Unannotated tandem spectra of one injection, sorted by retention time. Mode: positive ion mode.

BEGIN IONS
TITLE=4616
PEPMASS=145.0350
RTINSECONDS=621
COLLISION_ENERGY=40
56.9652 4
60.9580 8
62.9294 71
78.9970 7
81.0143 13
84.9597 15
85.0283 3
90.0195 10
97.0076 17
100.1122 4
102.9696 2
121.9660 100
122.0191 73
END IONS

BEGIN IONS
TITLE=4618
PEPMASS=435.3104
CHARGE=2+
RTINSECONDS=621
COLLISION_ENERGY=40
64.8756 80
66.6273 74
69.4115 89
77.3354 79
87.3842 76
89.0592 72
131.2686 72
134.6106 72
137.1495 75
158.8314 85
176.4220 73
184.0202 82
394.5720 94
399.5881 97
442.6670 90
480.3619 87
580.1053 100
606.6550 88
809.7750 93
END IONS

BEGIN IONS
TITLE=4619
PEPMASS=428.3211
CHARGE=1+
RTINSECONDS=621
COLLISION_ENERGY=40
134.8421 81
165.0116 78
224.0055 85
236.2050 83
377.0392 89
389.9439 96
398.9461 100
END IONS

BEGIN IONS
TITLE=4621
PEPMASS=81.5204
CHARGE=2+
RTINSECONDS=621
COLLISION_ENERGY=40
54.0343 81
56.9652 100
61.0364 45
68.0723 51
END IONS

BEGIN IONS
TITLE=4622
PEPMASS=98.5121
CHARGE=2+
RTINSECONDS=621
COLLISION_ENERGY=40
56.9651 74
57.0451 100
57.0532 17
71.0494 14
72.0444 24
87.0043 19
111.4493 15
113.5084 13
116.9950 17
END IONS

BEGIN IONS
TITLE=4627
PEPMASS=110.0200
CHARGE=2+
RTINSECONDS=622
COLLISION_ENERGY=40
72.9371 4
76.5151 3
77.9988 4
86.5059 8
87.0040 100
87.5057 5
88.0043 4
90.9477 3
96.0094 26
97.0096 5
98.5121 6
112.9670 3
113.9634 29
131.9740 16
END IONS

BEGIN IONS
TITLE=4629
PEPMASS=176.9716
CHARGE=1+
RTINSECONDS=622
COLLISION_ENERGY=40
55.9347 100
58.3257 60
60.0883 48
72.1486 48
115.6312 50
168.4404 62
END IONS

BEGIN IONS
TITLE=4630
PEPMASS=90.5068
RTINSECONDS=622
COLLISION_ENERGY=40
54.9438 9
56.9651 100
67.5102 18
76.5153 41
END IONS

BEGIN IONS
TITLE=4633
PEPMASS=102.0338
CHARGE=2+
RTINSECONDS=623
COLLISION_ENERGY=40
56.9651 100
58.5048 8
59.0606 10
60.0447 52
61.0399 7
67.5100 43
76.5153 43
79.0179 28
85.5204 4
88.0232 34
97.0283 3
END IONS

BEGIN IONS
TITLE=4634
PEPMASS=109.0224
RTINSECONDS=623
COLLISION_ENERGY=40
72.9371 7
74.9979 5
77.9988 4
84.0030 4
86.0064 12
87.0040 100
90.9480 4
95.0118 2
96.0094 27
98.0137 2
END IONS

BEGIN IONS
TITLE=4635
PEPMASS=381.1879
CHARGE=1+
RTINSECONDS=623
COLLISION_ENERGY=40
179.1048 90
223.0949 72
340.8226 66
381.1908 100
END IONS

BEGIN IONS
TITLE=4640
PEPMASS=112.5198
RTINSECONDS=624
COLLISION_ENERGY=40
56.9651 9
68.0074 6
68.0505 5
77.0129 12
86.0183 13
89.0020 93
90.0008 10
95.0602 6
96.1100 5
98.0072 100
99.0060 25
107.0120 7
END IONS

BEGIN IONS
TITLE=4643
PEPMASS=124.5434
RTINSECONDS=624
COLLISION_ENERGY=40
56.0499 3
56.9651 13
58.9610 10
59.9613 4
60.9580 100
72.0085 2
77.0166 2
79.0183 3
80.0157 10
81.0144 55
83.0605 16
84.0443 3
88.0229 2
89.0210 5
90.0195 80
91.0102 3
91.0201 2
99.0247 10
107.0601 3
END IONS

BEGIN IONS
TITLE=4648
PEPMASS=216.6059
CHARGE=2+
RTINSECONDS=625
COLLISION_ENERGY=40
134.0126 70
151.9401 100
231.6882 54
252.6390 51
367.6972 49
END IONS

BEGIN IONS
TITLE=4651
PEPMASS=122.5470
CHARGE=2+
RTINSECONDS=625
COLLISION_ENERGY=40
56.9650 82
58.5048 10
67.5100 36
70.0126 6
76.5151 37
79.0179 75
79.5198 3
85.5206 5
88.0231 100
88.5250 4
90.5259 4
97.0285 9
99.5309 6
END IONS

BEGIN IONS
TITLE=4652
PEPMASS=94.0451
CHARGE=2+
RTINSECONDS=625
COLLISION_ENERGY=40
50.5162 3
59.5213 18
62.0239 4
68.5265 13
71.0291 100
71.5297 13
72.0279 6
80.0344 39
80.5348 6
81.0330 3
82.5371 9
91.5424 2
100.0242 4
118.0351 4
END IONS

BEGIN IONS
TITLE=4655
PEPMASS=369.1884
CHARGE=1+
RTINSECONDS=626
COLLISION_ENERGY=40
60.9768 60
123.0411 81
124.0863 79
130.1235 60
184.9615 61
369.1855 100
END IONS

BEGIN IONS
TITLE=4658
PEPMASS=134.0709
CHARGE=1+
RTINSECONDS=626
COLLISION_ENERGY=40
60.9580 9
71.0291 33
90.0007 63
94.0049 8
98.0069 32
99.0058 100
100.0056 41
119.9573 18
121.9565 10
134.0710 44
END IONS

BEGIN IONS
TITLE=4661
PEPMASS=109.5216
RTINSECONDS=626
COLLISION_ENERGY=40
72.9371 6
77.9987 4
84.0031 2
86.0066 4
87.0040 100
90.9475 3
96.0095 28
END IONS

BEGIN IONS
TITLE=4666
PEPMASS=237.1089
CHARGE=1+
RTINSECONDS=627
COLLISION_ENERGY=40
52.8377 82
63.1162 81
106.7092 88
121.9839 100
122.5954 99
186.2916 90
END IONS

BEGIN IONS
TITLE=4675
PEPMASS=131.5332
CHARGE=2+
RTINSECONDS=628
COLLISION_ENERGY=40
56.9651 8
60.0448 4
76.5151 17
77.0127 4
78.9988 3
85.5204 17
86.0180 3
87.0040 35
87.5056 4
88.0040 52
88.0230 11
89.0020 14
96.0094 9
97.0095 100
97.5116 4
98.0072 25
98.5120 5
99.5120 20
100.5099 4
106.0146 15
107.0124 4
108.5174 10
113.9633 6
115.9638 16
116.9719 7
117.9592 3
133.9744 17
135.9698 4
END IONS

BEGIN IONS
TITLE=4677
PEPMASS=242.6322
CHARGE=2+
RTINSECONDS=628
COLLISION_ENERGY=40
55.0545 27
56.9651 96
58.2858 11
68.1975 13
69.0700 27
71.0634 12
74.9754 14
79.0543 17
81.0701 13
88.3487 13
93.0696 14
97.0648 13
113.2186 13
131.0015 21
149.0122 86
167.0221 31
167.0642 26
174.6177 13
176.0955 16
185.0998 19
194.1057 17
208.0353 14
222.1187 83
231.1242 100
231.6277 28
242.6326 23
END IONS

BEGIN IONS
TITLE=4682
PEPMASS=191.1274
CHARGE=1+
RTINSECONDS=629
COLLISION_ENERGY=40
59.0602 45
65.9241 36
73.0647 47
92.0826 78
105.9644 40
128.0192 100
146.0307 54
END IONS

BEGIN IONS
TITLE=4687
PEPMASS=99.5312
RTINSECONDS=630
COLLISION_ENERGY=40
50.7095 73
56.9650 100
68.2539 77
79.6867 73
87.6119 71
END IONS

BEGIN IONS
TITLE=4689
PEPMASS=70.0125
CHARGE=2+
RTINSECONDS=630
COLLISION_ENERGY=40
50.2519 98
89.8569 96
93.5879 90
104.9454 100
END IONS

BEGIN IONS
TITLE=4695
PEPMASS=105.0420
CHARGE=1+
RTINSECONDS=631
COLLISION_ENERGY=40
58.0655 41
60.9580 100
64.0160 82
81.0147 19
90.0199 17
105.0449 65
END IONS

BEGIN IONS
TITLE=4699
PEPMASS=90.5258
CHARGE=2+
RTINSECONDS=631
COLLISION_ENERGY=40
55.5404 14
56.9651 100
67.5095 18
71.9338 16
137.2038 17
END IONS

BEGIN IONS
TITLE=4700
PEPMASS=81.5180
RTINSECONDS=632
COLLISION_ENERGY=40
54.0341 92
56.9651 100
62.3854 22
67.5099 47
END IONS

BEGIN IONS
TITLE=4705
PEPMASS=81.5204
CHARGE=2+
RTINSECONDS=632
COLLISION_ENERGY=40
54.0343 51
56.9651 100
67.5101 25
76.5152 25
83.5477 23
85.2937 25
88.8968 27
113.2885 24
141.0026 24
END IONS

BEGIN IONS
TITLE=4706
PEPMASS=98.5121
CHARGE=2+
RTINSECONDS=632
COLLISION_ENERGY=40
56.0497 17
56.9651 68
57.0451 100
72.0444 24
81.7783 12
87.0040 27
95.4759 14
113.9639 16
116.9946 13
174.1310 14
END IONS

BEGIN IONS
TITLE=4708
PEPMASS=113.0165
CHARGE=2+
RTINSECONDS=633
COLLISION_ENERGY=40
55.0178 4
56.9649 5
59.9306 6
62.9152 5
65.1656 5
67.0541 6
70.0652 7
83.4692 5
84.9434 4
89.0019 64
89.5033 5
90.0006 31
91.0009 19
98.0072 100
98.5080 21
99.0060 25
100.0224 6
100.1659 4
100.5100 9
107.0124 6
117.8013 5
117.9594 30
118.9678 9
119.1118 5
119.9568 5
135.9699 22
138.5651 4
159.7027 5
END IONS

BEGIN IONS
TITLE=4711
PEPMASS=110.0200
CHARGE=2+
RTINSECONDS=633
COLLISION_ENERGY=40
66.4910 3
72.9370 5
74.9976 3
76.5152 3
77.9987 4
86.0065 3
86.5057 11
87.0040 100
87.5058 5
88.0044 5
95.5109 3
96.0094 30
96.5110 3
97.0094 6
98.5121 4
112.9670 4
113.9634 33
115.9643 3
131.9739 21
END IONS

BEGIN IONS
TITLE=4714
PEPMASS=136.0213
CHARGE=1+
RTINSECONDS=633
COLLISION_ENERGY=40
66.9910 6
127.0330 6
136.0213 100
END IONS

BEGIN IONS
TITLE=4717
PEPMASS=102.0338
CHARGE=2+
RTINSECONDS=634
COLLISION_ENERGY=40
56.9651 100
58.5050 8
59.0606 11
60.0448 46
61.0399 9
67.5100 34
76.5152 42
79.0179 30
85.5206 4
88.0232 27
97.0286 2
END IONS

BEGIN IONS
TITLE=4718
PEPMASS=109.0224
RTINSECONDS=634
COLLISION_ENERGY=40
72.9372 3
74.9977 6
77.9986 4
84.0030 5
86.0065 10
87.0040 100
90.9478 3
96.0094 23
END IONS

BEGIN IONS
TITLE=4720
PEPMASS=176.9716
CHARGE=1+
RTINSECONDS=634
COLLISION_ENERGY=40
53.6879 86
67.8668 80
77.4236 96
77.8052 100
END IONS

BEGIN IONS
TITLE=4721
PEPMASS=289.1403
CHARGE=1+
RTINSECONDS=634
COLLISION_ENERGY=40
58.9007 77
84.9596 96
114.9367 83
124.0873 84
151.0815 87
289.1391 100
END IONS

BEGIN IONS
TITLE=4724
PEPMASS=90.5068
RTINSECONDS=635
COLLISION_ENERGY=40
56.9651 100
58.6565 13
63.2624 14
66.8162 12
67.5100 22
68.9101 13
76.5151 55
END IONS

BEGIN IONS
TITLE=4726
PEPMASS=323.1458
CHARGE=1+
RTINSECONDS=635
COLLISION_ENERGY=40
55.7048 85
104.9700 87
155.2644 85
223.2219 100
234.8132 84
END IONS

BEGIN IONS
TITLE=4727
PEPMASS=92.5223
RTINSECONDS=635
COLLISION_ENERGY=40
66.1874 90
69.0177 86
69.5092 98
83.9929 100
END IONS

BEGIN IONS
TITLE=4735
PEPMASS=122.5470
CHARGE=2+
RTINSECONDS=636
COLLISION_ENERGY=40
56.9651 85
58.5048 9
67.5100 39
70.0126 7
76.5151 40
79.0179 81
79.5198 3
85.5204 5
88.0232 100
88.5250 4
90.5259 5
97.0285 10
99.5310 5
END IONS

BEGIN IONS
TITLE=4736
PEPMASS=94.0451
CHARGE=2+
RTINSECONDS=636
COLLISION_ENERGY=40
50.5161 3
59.5213 18
60.0217 3
62.0239 4
68.5265 12
71.0291 100
71.5298 14
72.0279 7
80.0344 39
80.5350 7
81.0331 3
82.5371 10
100.0244 5
118.0352 4
END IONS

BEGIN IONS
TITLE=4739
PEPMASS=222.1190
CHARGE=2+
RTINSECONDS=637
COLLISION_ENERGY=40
57.9821 82
236.5811 99
379.6622 100
405.8372 85
END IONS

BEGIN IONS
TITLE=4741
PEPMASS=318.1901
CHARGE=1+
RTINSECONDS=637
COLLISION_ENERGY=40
95.8905 86
155.0643 98
157.0842 99
192.1757 94
219.9963 99
232.9256 100
END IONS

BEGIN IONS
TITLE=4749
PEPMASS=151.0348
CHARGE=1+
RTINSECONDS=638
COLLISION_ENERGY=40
59.0399 5
87.0041 12
88.0044 79
91.0544 9
97.0096 100
100.0243 24
105.0032 27
106.0147 9
113.9635 6
115.9640 26
116.9723 9
118.0349 13
123.0145 12
128.0197 8
133.9746 11
134.0613 5
END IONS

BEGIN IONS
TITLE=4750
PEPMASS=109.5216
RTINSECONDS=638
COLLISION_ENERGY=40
72.9370 7
74.9976 4
77.9988 5
84.0027 4
86.0065 5
87.0040 100
90.9477 4
96.0095 30
END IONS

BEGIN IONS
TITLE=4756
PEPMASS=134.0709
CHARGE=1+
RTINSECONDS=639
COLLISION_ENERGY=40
71.0288 9
90.0007 63
91.0007 21
98.0074 9
99.0059 100
100.0057 38
106.0647 5
108.0111 7
117.9594 8
119.9572 22
120.9649 8
134.0711 32
END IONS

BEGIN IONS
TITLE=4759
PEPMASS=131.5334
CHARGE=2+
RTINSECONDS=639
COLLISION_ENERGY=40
56.9652 7
60.0447 4
76.5151 15
77.0128 4
78.9988 3
85.5204 15
86.0179 3
87.0040 27
88.0041 46
88.0232 10
89.0018 13
96.0094 6
97.0096 100
97.5117 4
98.0072 24
98.5121 4
99.5121 19
100.5100 5
106.0147 15
107.0124 4
108.5174 10
113.9635 6
115.9638 17
116.9719 8
117.9595 4
133.9744 15
135.9698 4
138.9798 3
END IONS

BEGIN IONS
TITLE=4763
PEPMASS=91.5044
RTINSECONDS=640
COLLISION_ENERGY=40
51.6642 55
56.9651 100
81.2608 57
END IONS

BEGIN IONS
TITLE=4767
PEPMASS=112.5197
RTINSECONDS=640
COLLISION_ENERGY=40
56.9651 5
77.0126 7
89.0021 56
90.0008 9
90.0820 4
98.0072 100
99.0064 15
107.0127 8
END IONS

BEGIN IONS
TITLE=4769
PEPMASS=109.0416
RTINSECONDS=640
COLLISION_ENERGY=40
71.9402 3
72.9372 5
74.9977 7
84.0030 4
86.0064 11
87.0040 100
90.9474 3
96.0094 27
END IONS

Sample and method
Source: Canis lupus familiaris
Mass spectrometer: Thermo Q Exactive Orbitrap
Material: serum
This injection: chromatography: Reversed phase; ACE Excel 2 C18-PFP (100 x 2.1mm, 2um)
Study: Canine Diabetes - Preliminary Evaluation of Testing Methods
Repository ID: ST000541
